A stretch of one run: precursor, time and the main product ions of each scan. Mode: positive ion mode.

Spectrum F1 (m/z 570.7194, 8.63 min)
{81.028, 53}, {117.091, 153}, {157.102, 86}, {174.073, 53}, {175.128, 72}, {186.125, 195}, {193.143, 44}, {226.951, 114}, {228.819, 46}, {301.095, 52}, {332.874, 47}, {337.101, 82}, {376.963, 51}, {392.959, 44}, {446.714, 47}, {561.636, 62}, {568.559, 60}, {570.723, 999}

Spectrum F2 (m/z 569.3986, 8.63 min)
{117.093, 787}, {140.074, 425}, {175.134, 787}, {186.127, 662}, {215.143, 687}, {226.950, 999}, {244.163, 737}, {267.177, 475}, {291.215, 437}, {313.873, 549}, {334.376, 612}, {365.140, 450}, {366.138, 549}, {400.274, 450}, {458.297, 524}, {487.303, 425}, {554.871, 549}, {567.870, 562}

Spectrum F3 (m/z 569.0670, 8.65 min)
{81.032, 398}, {117.089, 999}, {158.964, 251}, {184.893, 194}, {215.144, 235}, {216.153, 209}, {228.801, 188}, {233.171, 267}, {248.163, 188}, {282.277, 277}, {291.217, 230}, {305.874, 204}, {310.308, 303}, {311.714, 188}, {321.114, 173}, {437.292, 194}, {565.568, 167}, {566.386, 173}

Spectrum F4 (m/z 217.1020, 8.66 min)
{80.947, 160}, {90.978, 267}, {132.054, 38}, {148.932, 53}, {161.163, 34}, {175.091, 51}, {176.080, 36}, {201.114, 38}, {217.102, 999}

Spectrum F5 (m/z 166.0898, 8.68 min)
{83.060, 29}, {84.045, 36}, {123.058, 23}, {124.086, 999}, {125.081, 80}, {148.085, 114}, {149.066, 22}

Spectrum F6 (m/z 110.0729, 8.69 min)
{88.004, 56}, {97.010, 265}, {106.015, 139}, {110.071, 999}

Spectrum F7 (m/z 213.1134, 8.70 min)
{110.094, 41}, {111.053, 52}, {113.886, 93}, {124.085, 57}, {139.081, 65}, {145.036, 57}, {146.086, 52}, {152.008, 47}, {171.077, 65}, {172.088, 60}, {173.097, 60}, {197.076, 57}, {213.110, 999}

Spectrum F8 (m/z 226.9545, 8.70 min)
{90.977, 999}, {93.076, 104}, {128.060, 101}, {143.980, 67}, {148.084, 57}, {158.961, 202}, {161.973, 87}, {182.887, 98}, {211.114, 61}, {226.953, 77}

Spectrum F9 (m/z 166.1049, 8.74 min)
{79.940, 22}, {80.951, 38}, {81.041, 27}, {83.061, 35}, {84.047, 53}, {107.057, 38}, {121.066, 23}, {123.091, 25}, {123.958, 22}, {124.087, 999}, {125.079, 84}, {148.087, 121}, {149.072, 36}, {149.089, 24}, {150.169, 28}

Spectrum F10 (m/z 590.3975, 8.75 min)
{81.032, 117}, {175.128, 64}, {184.890, 67}, {235.961, 53}, {244.153, 68}, {247.826, 52}, {273.192, 75}, {302.709, 71}, {306.866, 61}, {337.101, 69}, {389.241, 53}, {505.335, 56}, {587.550, 999}, {588.381, 164}, {588.431, 156}, {588.554, 497}, {588.874, 67}, {590.402, 958}

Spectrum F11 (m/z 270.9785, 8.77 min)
{83.061, 196}, {123.112, 299}, {135.005, 484}, {145.051, 309}, {148.069, 206}, {148.091, 299}, {176.080, 268}, {185.887, 206}, {211.100, 463}, {220.106, 206}, {227.091, 340}, {230.139, 999}, {232.803, 206}, {236.037, 247}, {241.145, 206}, {251.194, 237}, {254.132, 309}, {269.147, 226}

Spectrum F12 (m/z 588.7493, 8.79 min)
{81.031, 449}, {99.085, 316}, {117.089, 999}, {157.102, 310}, {175.131, 228}, {184.886, 405}, {195.971, 291}, {215.145, 683}, {233.179, 272}, {244.160, 259}, {284.820, 354}, {337.103, 265}, {380.252, 278}, {494.892, 234}, {574.388, 215}, {585.471, 221}, {586.420, 221}, {586.984, 228}

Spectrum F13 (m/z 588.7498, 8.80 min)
{81.032, 999}, {100.089, 303}, {117.092, 925}, {186.122, 819}, {215.133, 483}, {233.173, 344}, {244.164, 475}, {247.828, 393}, {284.905, 311}, {302.207, 426}, {305.873, 589}, {331.215, 368}, {351.730, 377}, {417.976, 319}, {494.883, 311}, {545.372, 344}, {585.443, 311}, {587.131, 311}

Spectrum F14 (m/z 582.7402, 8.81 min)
{80.949, 671}, {81.037, 543}, {87.045, 685}, {111.119, 485}, {117.091, 999}, {138.056, 457}, {184.889, 971}, {239.089, 485}, {263.969, 471}, {267.846, 571}, {273.175, 585}, {280.255, 485}, {284.816, 514}, {297.104, 543}, {438.283, 528}, {466.307, 685}, {468.930, 471}, {535.270, 500}

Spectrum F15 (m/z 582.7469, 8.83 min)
{81.028, 355}, {97.103, 366}, {117.090, 588}, {141.067, 422}, {187.097, 366}, {195.976, 455}, {215.145, 999}, {223.073, 355}, {228.816, 799}, {244.142, 400}, {248.983, 378}, {253.925, 522}, {282.278, 732}, {302.203, 444}, {342.765, 355}, {447.289, 455}, {579.877, 644}, {580.382, 988}

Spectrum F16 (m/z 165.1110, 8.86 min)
{83.059, 116}, {84.044, 38}, {84.057, 54}, {107.059, 140}, {123.094, 74}, {124.087, 999}, {125.074, 104}, {148.085, 71}, {148.108, 48}, {150.062, 36}, {165.112, 657}

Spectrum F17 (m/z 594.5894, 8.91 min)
{76.071, 105}, {119.085, 119}, {120.985, 119}, {151.959, 125}, {175.126, 146}, {191.066, 98}, {218.926, 125}, {236.234, 288}, {263.956, 159}, {264.268, 999}, {331.735, 135}, {368.953, 176}, {499.979, 132}, {576.573, 996}, {577.526, 169}, {577.574, 437}, {578.584, 295}, {579.582, 105}

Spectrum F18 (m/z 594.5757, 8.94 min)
{126.964, 95}, {128.961, 102}, {175.137, 147}, {184.888, 150}, {186.120, 115}, {235.944, 85}, {236.196, 82}, {236.240, 219}, {237.245, 95}, {254.245, 130}, {264.269, 999}, {265.273, 214}, {282.275, 222}, {368.952, 172}, {504.927, 164}, {576.575, 560}, {577.577, 429}, {578.582, 125}

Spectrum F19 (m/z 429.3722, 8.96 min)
{137.096, 109}, {138.095, 104}, {143.087, 146}, {147.014, 196}, {158.964, 253}, {163.104, 112}, {164.114, 118}, {165.090, 418}, {166.014, 84}, {166.091, 98}, {191.105, 93}, {226.948, 303}, {242.858, 87}, {361.193, 84}, {397.383, 104}, {410.376, 84}, {427.301, 808}, {429.369, 999}

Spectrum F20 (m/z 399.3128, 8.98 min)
{85.078, 666}, {90.974, 437}, {119.957, 603}, {184.892, 521}, {190.978, 708}, {206.091, 603}, {211.099, 583}, {212.122, 479}, {226.965, 603}, {252.877, 666}, {253.137, 521}, {284.814, 999}, {302.832, 583}, {323.133, 479}, {329.163, 479}, {333.854, 562}, {365.024, 479}, {368.002, 666}

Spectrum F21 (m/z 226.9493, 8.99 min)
{90.978, 999}, {117.981, 125}, {118.962, 46}, {156.970, 46}, {158.964, 336}, {179.979, 101}, {184.989, 52}, {199.120, 34}, {200.106, 32}, {201.106, 46}, {204.985, 32}, {212.119, 68}

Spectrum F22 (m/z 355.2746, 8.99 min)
{80.951, 67}, {82.944, 64}, {148.087, 61}, {158.975, 112}, {200.118, 73}, {202.099, 59}, {203.002, 95}, {216.918, 92}, {218.899, 78}, {234.078, 64}, {247.160, 61}, {294.019, 67}, {311.167, 78}, {313.178, 59}, {336.258, 64}, {349.920, 70}, {353.309, 87}, {355.277, 999}

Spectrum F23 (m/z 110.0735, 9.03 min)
{83.998, 63}, {97.010, 208}, {106.014, 163}, {110.071, 999}

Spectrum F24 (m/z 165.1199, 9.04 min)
{82.067, 36}, {83.062, 71}, {119.976, 39}, {121.969, 31}, {123.064, 29}, {123.090, 31}, {124.086, 999}, {125.066, 33}, {125.084, 89}, {125.107, 23}, {137.086, 23}, {148.088, 190}, {163.094, 33}

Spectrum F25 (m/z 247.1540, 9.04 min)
{118.088, 22}, {123.076, 27}, {124.086, 999}, {125.082, 47}, {134.080, 28}, {148.088, 21}, {149.067, 32}, {150.054, 21}, {163.074, 27}, {165.114, 116}, {166.118, 29}, {174.090, 22}, {187.086, 23}, {187.123, 21}, {189.113, 54}, {190.094, 38}, {206.140, 60}, {228.975, 24}

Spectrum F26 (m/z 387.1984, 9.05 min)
{80.950, 235}, {90.977, 168}, {148.008, 87}, {169.029, 77}, {193.086, 94}, {216.922, 255}, {216.974, 77}, {252.875, 137}, {253.147, 74}, {255.126, 70}, {283.150, 111}, {301.078, 77}, {317.198, 104}, {341.189, 121}, {344.953, 74}, {358.047, 67}, {385.261, 550}, {387.197, 999}

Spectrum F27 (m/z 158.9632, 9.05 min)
{90.977, 999}, {117.957, 154}, {146.965, 111}

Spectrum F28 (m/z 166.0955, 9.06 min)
{84.047, 32}, {117.142, 18}, {123.083, 14}, {124.087, 675}, {125.083, 83}, {138.105, 22}, {148.085, 52}, {149.073, 21}, {166.098, 999}

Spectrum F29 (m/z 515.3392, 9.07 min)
{80.948, 666}, {83.059, 645}, {123.118, 625}, {130.862, 666}, {140.103, 666}, {191.011, 729}, {195.956, 583}, {233.076, 583}, {243.950, 625}, {298.012, 625}, {308.892, 603}, {310.994, 562}, {347.104, 583}, {388.288, 541}, {445.323, 541}, {490.257, 708}, {512.393, 999}, {513.418, 625}

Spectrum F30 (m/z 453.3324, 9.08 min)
{123.068, 40}, {158.960, 60}, {184.888, 54}, {186.984, 57}, {187.036, 599}, {216.914, 61}, {217.111, 43}, {218.917, 58}, {223.088, 38}, {253.931, 49}, {284.815, 41}, {311.045, 40}, {385.099, 49}, {408.192, 67}, {409.893, 40}, {437.356, 41}, {451.266, 55}, {453.331, 999}

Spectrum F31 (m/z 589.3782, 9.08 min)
{82.944, 31}, {88.049, 34}, {166.020, 33}, {175.137, 34}, {197.035, 34}, {226.953, 52}, {229.073, 37}, {233.022, 34}, {298.979, 38}, {320.864, 32}, {348.205, 37}, {350.923, 37}, {456.835, 34}, {494.894, 83}, {586.473, 59}, {587.390, 75}, {587.551, 999}, {589.384, 170}

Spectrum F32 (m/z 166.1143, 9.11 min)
{81.042, 34}, {82.016, 26}, {83.060, 89}, {84.043, 78}, {84.079, 26}, {107.037, 30}, {107.063, 64}, {107.966, 28}, {108.062, 44}, {115.963, 30}, {123.090, 26}, {124.064, 43}, {124.087, 999}, {125.079, 146}, {126.076, 26}, {127.045, 38}, {148.090, 80}, {149.061, 31}

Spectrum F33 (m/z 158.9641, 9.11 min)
{90.976, 999}, {117.070, 60}, {117.958, 47}, {146.078, 67}

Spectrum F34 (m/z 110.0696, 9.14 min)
{88.004, 35}, {93.043, 27}, {97.010, 160}, {106.003, 47}, {110.070, 999}

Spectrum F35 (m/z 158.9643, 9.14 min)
{86.065, 44}, {90.977, 999}, {135.982, 50}, {145.073, 37}

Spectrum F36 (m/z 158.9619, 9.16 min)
{90.976, 999}

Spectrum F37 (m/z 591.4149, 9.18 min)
{90.977, 188}, {190.899, 108}, {215.143, 93}, {216.926, 110}, {235.960, 93}, {310.310, 123}, {313.165, 108}, {320.859, 95}, {337.107, 115}, {338.109, 93}, {365.131, 235}, {588.390, 263}, {588.546, 999}, {588.872, 125}, {589.369, 120}, {589.555, 175}, {589.719, 203}, {591.419, 926}

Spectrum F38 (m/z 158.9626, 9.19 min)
{90.977, 999}, {135.966, 60}

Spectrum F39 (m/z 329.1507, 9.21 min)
{90.976, 999}, {124.082, 200}, {148.008, 171}, {148.090, 200}, {149.056, 607}, {158.965, 706}, {162.901, 136}, {163.098, 178}, {167.100, 178}, {190.899, 157}, {207.125, 328}, {218.920, 186}, {253.177, 157}, {263.137, 136}, {269.865, 143}, {283.110, 178}, {288.804, 157}, {327.177, 321}

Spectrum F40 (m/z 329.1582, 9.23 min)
{90.977, 155}, {147.015, 83}, {149.058, 178}, {158.966, 264}, {165.094, 123}, {165.117, 80}, {193.986, 77}, {207.121, 218}, {208.114, 77}, {217.103, 86}, {225.103, 80}, {250.231, 75}, {255.116, 92}, {283.181, 115}, {302.806, 83}, {327.174, 77}, {327.258, 86}, {329.159, 999}

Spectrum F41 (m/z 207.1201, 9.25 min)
{90.977, 35}, {124.083, 47}, {125.069, 39}, {147.072, 54}, {147.095, 43}, {148.085, 177}, {149.072, 39}, {150.067, 65}, {165.085, 54}, {165.113, 356}, {166.093, 108}, {178.132, 45}, {180.114, 58}, {190.044, 56}, {190.112, 97}, {191.155, 54}, {207.123, 999}

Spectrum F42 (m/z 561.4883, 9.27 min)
{87.046, 61}, {90.975, 74}, {190.013, 121}, {195.970, 114}, {226.950, 135}, {281.289, 64}, {282.276, 81}, {295.693, 82}, {337.102, 79}, {338.111, 74}, {429.297, 66}, {495.020, 66}, {558.480, 130}, {559.383, 699}, {559.520, 545}, {559.588, 103}, {559.855, 86}, {561.486, 999}

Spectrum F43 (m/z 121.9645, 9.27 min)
{116.969, 50}, {121.966, 999}

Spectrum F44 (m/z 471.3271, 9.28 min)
{101.072, 76}, {140.072, 47}, {141.954, 56}, {158.970, 149}, {200.952, 91}, {233.917, 60}, {234.019, 60}, {238.111, 68}, {242.844, 50}, {303.013, 47}, {306.991, 70}, {337.105, 349}, {338.190, 50}, {352.919, 52}, {360.062, 54}, {400.991, 74}, {429.021, 54}, {471.330, 999}

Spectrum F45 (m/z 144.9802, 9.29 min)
{121.966, 999}, {123.965, 37}, {131.961, 101}, {144.982, 271}

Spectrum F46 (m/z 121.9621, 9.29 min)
{80.940, 95}, {82.065, 38}, {83.060, 46}, {94.075, 61}, {98.945, 54}, {105.068, 50}, {121.965, 999}

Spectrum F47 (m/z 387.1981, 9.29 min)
{80.949, 73}, {100.114, 73}, {107.968, 91}, {129.091, 78}, {158.962, 125}, {168.037, 101}, {168.925, 75}, {169.031, 127}, {184.875, 106}, {184.890, 135}, {241.132, 83}, {255.124, 83}, {283.151, 93}, {321.158, 99}, {385.184, 96}, {385.256, 503}, {385.293, 394}, {387.197, 999}

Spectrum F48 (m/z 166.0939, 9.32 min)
{83.065, 35}, {84.044, 57}, {108.042, 14}, {120.053, 16}, {121.080, 29}, {124.087, 640}, {125.073, 103}, {126.073, 18}, {129.026, 13}, {135.062, 26}, {148.088, 57}, {149.090, 46}, {151.010, 20}, {166.097, 999}

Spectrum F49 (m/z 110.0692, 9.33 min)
{88.009, 67}, {93.045, 55}, {98.001, 51}, {106.012, 100}, {110.072, 999}

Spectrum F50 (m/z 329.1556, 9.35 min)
{90.975, 257}, {91.953, 65}, {91.981, 91}, {142.051, 65}, {147.045, 67}, {148.011, 94}, {148.078, 86}, {149.057, 103}, {158.962, 156}, {190.970, 67}, {203.066, 96}, {207.118, 127}, {217.126, 89}, {225.100, 70}, {266.984, 72}, {283.153, 135}, {284.994, 65}, {329.156, 999}

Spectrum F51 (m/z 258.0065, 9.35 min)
{87.978, 165}, {90.977, 999}, {97.100, 78}, {98.073, 67}, {120.985, 81}, {133.990, 108}, {148.085, 91}, {155.963, 88}, {158.092, 132}, {175.031, 91}, {175.076, 108}, {190.018, 122}, {215.123, 81}, {228.111, 135}, {242.143, 98}, {255.147, 84}, {256.130, 91}, {256.188, 81}

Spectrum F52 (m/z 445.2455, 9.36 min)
{82.946, 110}, {87.976, 86}, {90.975, 129}, {107.966, 220}, {123.039, 81}, {152.965, 145}, {171.007, 81}, {195.972, 116}, {291.693, 86}, {310.886, 94}, {328.900, 86}, {341.197, 89}, {389.168, 153}, {399.172, 83}, {400.920, 102}, {408.122, 105}, {443.208, 121}, {443.333, 999}

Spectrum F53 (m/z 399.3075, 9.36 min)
{107.963, 37}, {111.049, 41}, {149.099, 25}, {153.017, 23}, {211.096, 34}, {226.949, 36}, {249.868, 25}, {253.146, 25}, {254.985, 41}, {269.152, 23}, {352.932, 36}, {368.001, 38}, {380.304, 29}, {396.272, 24}, {396.435, 27}, {397.229, 25}, {397.416, 29}, {399.309, 999}

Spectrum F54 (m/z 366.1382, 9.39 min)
{93.069, 32}, {109.062, 32}, {125.021, 46}, {158.964, 39}, {163.989, 32}, {171.126, 42}, {184.893, 83}, {202.896, 38}, {213.014, 47}, {213.983, 36}, {230.113, 65}, {231.059, 51}, {243.094, 102}, {293.041, 55}, {307.055, 51}, {363.990, 40}, {364.188, 35}, {366.140, 999}

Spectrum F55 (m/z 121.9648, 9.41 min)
{83.060, 51}, {121.966, 999}

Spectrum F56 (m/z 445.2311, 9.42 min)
{82.945, 77}, {101.072, 122}, {121.099, 77}, {140.066, 82}, {175.038, 119}, {226.953, 82}, {228.987, 98}, {259.041, 77}, {313.163, 80}, {320.715, 87}, {331.943, 117}, {332.939, 101}, {342.194, 95}, {399.237, 188}, {442.490, 114}, {443.197, 130}, {443.287, 318}, {443.337, 999}

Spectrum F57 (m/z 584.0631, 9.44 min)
{89.062, 136}, {152.968, 162}, {184.889, 140}, {191.012, 145}, {195.972, 455}, {226.950, 247}, {263.957, 336}, {280.065, 145}, {283.278, 170}, {294.936, 162}, {337.105, 302}, {399.941, 383}, {426.905, 145}, {467.932, 157}, {582.375, 999}, {582.434, 170}, {582.539, 230}, {584.066, 370}

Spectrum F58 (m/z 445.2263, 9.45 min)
{90.083, 67}, {90.978, 63}, {112.085, 63}, {178.899, 65}, {179.069, 121}, {191.107, 67}, {242.925, 65}, {255.072, 72}, {307.865, 65}, {310.148, 76}, {315.095, 110}, {331.936, 105}, {331.954, 92}, {389.172, 85}, {403.182, 69}, {427.223, 83}, {443.230, 130}, {443.335, 999}

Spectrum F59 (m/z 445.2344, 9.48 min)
{90.978, 85}, {147.015, 35}, {148.011, 68}, {169.034, 41}, {175.105, 36}, {179.068, 74}, {194.083, 37}, {259.033, 45}, {311.116, 35}, {334.041, 33}, {341.197, 33}, {355.005, 35}, {385.108, 40}, {399.234, 127}, {443.225, 145}, {443.297, 214}, {443.333, 413}, {445.234, 999}

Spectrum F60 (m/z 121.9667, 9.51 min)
{79.952, 53}, {98.949, 41}, {107.062, 41}, {121.966, 999}

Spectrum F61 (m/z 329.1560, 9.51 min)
{90.976, 422}, {91.048, 70}, {119.085, 64}, {125.020, 73}, {147.990, 67}, {149.059, 524}, {158.962, 125}, {165.087, 79}, {169.083, 79}, {180.916, 61}, {197.018, 96}, {207.125, 67}, {233.147, 87}, {253.104, 76}, {283.152, 233}, {327.146, 114}, {327.226, 102}, {329.157, 999}

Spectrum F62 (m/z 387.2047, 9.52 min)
{80.950, 359}, {90.972, 245}, {145.052, 377}, {148.010, 438}, {151.018, 237}, {181.073, 228}, {191.012, 245}, {252.872, 351}, {255.124, 342}, {269.135, 324}, {291.163, 237}, {322.915, 263}, {327.201, 298}, {341.189, 377}, {383.289, 403}, {385.182, 999}, {385.215, 263}, {385.250, 903}

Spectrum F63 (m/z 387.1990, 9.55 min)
{132.072, 50}, {158.968, 71}, {169.030, 200}, {170.026, 129}, {184.890, 60}, {184.980, 89}, {190.021, 48}, {191.012, 98}, {216.930, 89}, {252.890, 58}, {255.112, 82}, {308.319, 53}, {318.968, 50}, {341.200, 89}, {385.219, 95}, {385.258, 187}, {385.285, 252}, {387.198, 999}

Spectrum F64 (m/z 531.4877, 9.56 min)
{90.976, 129}, {158.965, 92}, {191.996, 80}, {195.964, 57}, {218.916, 57}, {226.951, 411}, {265.900, 57}, {325.166, 55}, {337.106, 116}, {362.933, 57}, {381.109, 71}, {429.304, 63}, {436.936, 67}, {507.350, 63}, {511.896, 88}, {528.173, 67}, {529.356, 65}, {531.487, 999}

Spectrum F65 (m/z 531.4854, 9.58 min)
{90.977, 24}, {105.008, 23}, {109.096, 28}, {144.116, 26}, {152.004, 28}, {153.144, 24}, {155.076, 30}, {158.963, 132}, {203.048, 34}, {226.950, 143}, {268.967, 24}, {283.149, 25}, {331.944, 24}, {334.090, 29}, {362.930, 49}, {383.011, 23}, {529.402, 34}, {531.486, 999}

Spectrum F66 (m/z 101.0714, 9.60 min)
{83.085, 35}, {101.071, 999}

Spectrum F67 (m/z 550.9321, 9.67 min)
{149.137, 673}, {158.967, 612}, {179.013, 612}, {186.125, 918}, {217.908, 571}, {233.118, 551}, {244.021, 652}, {250.121, 632}, {298.346, 612}, {319.113, 734}, {335.153, 530}, {337.107, 999}, {348.958, 591}, {355.085, 632}, {359.162, 591}, {382.186, 530}, {549.284, 551}, {549.360, 877}

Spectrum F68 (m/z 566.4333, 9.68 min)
{90.978, 106}, {152.968, 125}, {158.962, 400}, {226.948, 702}, {280.206, 223}, {282.284, 125}, {290.968, 125}, {294.227, 133}, {309.299, 98}, {310.312, 218}, {324.118, 98}, {337.097, 106}, {338.104, 103}, {352.799, 106}, {362.931, 280}, {523.977, 109}, {563.381, 174}, {566.434, 999}

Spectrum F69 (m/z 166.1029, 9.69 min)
{82.026, 61}, {84.048, 50}, {85.041, 20}, {107.062, 41}, {124.087, 999}, {125.072, 110}, {126.929, 32}, {127.932, 21}, {148.087, 131}

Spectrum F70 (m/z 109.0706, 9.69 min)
{80.050, 749}, {98.950, 999}

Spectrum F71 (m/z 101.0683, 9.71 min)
{83.060, 25}, {83.086, 111}, {84.044, 20}, {101.071, 999}

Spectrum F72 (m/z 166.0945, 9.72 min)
{81.044, 24}, {83.059, 47}, {84.044, 88}, {107.057, 50}, {123.092, 43}, {123.873, 20}, {124.087, 998}, {125.075, 51}, {148.087, 80}, {149.081, 52}, {150.063, 25}, {163.814, 22}, {166.098, 999}

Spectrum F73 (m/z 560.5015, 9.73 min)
{87.977, 573}, {90.973, 648}, {147.995, 573}, {158.961, 999}, {161.965, 629}, {183.059, 684}, {191.012, 907}, {226.953, 703}, {276.033, 537}, {369.297, 666}, {373.168, 592}, {426.922, 721}, {493.036, 796}, {515.323, 869}, {536.345, 555}, {557.417, 629}, {557.510, 796}, {558.355, 629}

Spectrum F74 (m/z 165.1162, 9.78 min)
{83.061, 27}, {84.043, 23}, {91.056, 28}, {122.073, 28}, {123.074, 47}, {123.096, 32}, {124.087, 999}, {125.081, 83}, {147.084, 22}, {148.026, 44}, {148.089, 30}, {149.105, 27}

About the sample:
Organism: Homo sapiens
Instrument: impact
Preparation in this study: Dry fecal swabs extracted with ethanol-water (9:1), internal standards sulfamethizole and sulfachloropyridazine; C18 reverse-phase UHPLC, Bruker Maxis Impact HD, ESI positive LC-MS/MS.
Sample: method: C18 reverse phase, ESI positive, Maxis Impact HD; extract: ethanol-water (9:1); time: day 24; clinical group: healthy; material: feces
Study: Malawi Legume Study
Accession: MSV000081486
